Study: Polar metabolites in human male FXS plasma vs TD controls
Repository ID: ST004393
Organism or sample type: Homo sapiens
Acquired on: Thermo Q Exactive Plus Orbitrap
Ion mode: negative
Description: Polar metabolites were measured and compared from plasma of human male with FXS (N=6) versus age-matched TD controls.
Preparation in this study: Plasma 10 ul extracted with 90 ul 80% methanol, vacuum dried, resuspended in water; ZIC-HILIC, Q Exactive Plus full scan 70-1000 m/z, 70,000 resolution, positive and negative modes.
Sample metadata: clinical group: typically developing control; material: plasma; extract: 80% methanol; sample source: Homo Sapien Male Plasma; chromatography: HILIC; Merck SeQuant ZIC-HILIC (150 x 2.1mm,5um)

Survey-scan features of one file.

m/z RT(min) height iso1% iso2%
116.927 3.20 7.0e5 - -
130.929 3.20 6.9e5 - -
204.981 3.20 2.4e5 - -
242.013 3.20 6.9e4 - -
195.905 3.23 1.3e5 - -
141.066 3.23 9.5e4 - -
99.044 3.23 9.2e4 - -
124.014 3.23 8.0e4 - -
149.994 3.23 8.0e4 - -
236.105 3.23 7.7e4 - -
147.055 3.23 7.3e4 - -
218.104 3.23 7.2e4 - -
146.046 3.23 7.1e4 - -
139.974 3.23 6.6e4 - -
105.018 3.23 6.6e4 - -
94.003 3.25 2.6e5 - -
239.105 3.25 1.7e5 - -
107.036 3.25 1.6e5 - -
188.002 3.25 1.6e5 - -
205.073 3.25 1.3e5 - -
104.024 3.25 1.3e5 - -
84.027 3.25 1.3e5 - -
97.003 3.25 1.2e5 - -
115.029 3.25 9.7e4 - -
154.061 3.25 8.7e4 - -
122.054 3.25 7.3e4 - -
188.071 3.27 2.9e5 - -
149.986 3.27 1.5e5 - -
90.026 3.27 7.0e4 - -
259.010 3.30 3.8e5 22 -
184.008 3.30 1.2e5 - -
94.982 3.30 6.7e4 - -
139.003 3.32 7.1e4 - -
202.050 3.34 3.3e5 - -
176.038 3.34 2.6e5 - -
183.015 3.34 1.2e5 - -
103.998 3.34 9.7e4 - -
151.050 3.37 5.7e5 - -
227.104 3.37 1.1e5 - -
170.046 3.37 8.4e4 - -
156.066 3.37 6.8e4 - -
239.105 3.39 1.5e5 10 -
79.029 3.39 7.8e4 - -
155.045 3.39 6.8e4 - -
182.963 3.39 6.6e4 - -
180.077 3.39 6.6e4 - -
183.066 3.42 3.3e5 - -
541.266 3.42 1.4e5 - -
167.107 3.42 8.1e4 - -
212.074 3.44 1.5e5 - -
241.097 3.46 1.4e5 - -
491.036 3.46 8.9e4 - -
218.068 3.46 7.5e4 - -
162.041 3.49 7.5e4 - -
155.107 3.49 7.2e4 - -
94.040 3.49 7.1e4 - -
233.012 3.51 3.6e5 11 -
181.050 3.51 3.3e5 - -
119.041 3.51 2.2e5 - -
84.027 3.51 8.9e4 - -
139.003 3.51 7.0e4 - -
119.049 3.54 4.2e5 - -
238.108 3.54 1.9e5 23 -
163.039 3.54 1.1e5 - -
197.082 3.54 9.4e4 - -
147.055 3.54 9.3e4 - -
220.101 3.54 7.0e4 - -
413.058 3.56 9.6e4 - -
261.074 3.56 9.5e4 - -
238.085 3.58 6.6e4 - -
151.112 3.61 1.1e5 - -
154.983 3.61 9.6e4 - -
294.112 3.61 9.4e4 - -
589.233 3.61 8.9e4 - -
137.035 3.63 8.5e5 8 7
151.006 3.63 7.4e4 - -
138.055 3.63 7.3e4 - -
94.982 3.63 7.0e4 - -
133.991 3.66 8.2e5 - -
80.964 3.66 8.0e5 - -
87.044 3.66 3.0e5 - -
227.997 3.66 3.0e5 - -
93.044 3.66 2.6e5 - -
193.061 3.66 1.2e5 - -
241.976 3.68 2.6e5 5 -
177.022 3.70 4.3e5 15 -
197.067 3.70 1.8e5 - -
131.035 3.73 7.9e5 - -
149.054 3.73 6.6e4 - -
94.982 3.73 6.6e4 - -
144.029 3.75 2.1e5 - -
127.039 3.75 1.1e5 - -
213.001 3.78 1.4e5 - -
215.001 3.78 1.2e5 - -
79.956 3.80 3.4e5 - -
233.984 3.80 8.1e4 - -
380.975 3.80 1.6e5 17 8
463.945 3.80 1.2e5 25 15
155.035 3.82 1.5e5 - -
446.994 3.82 1.1e5 16 -
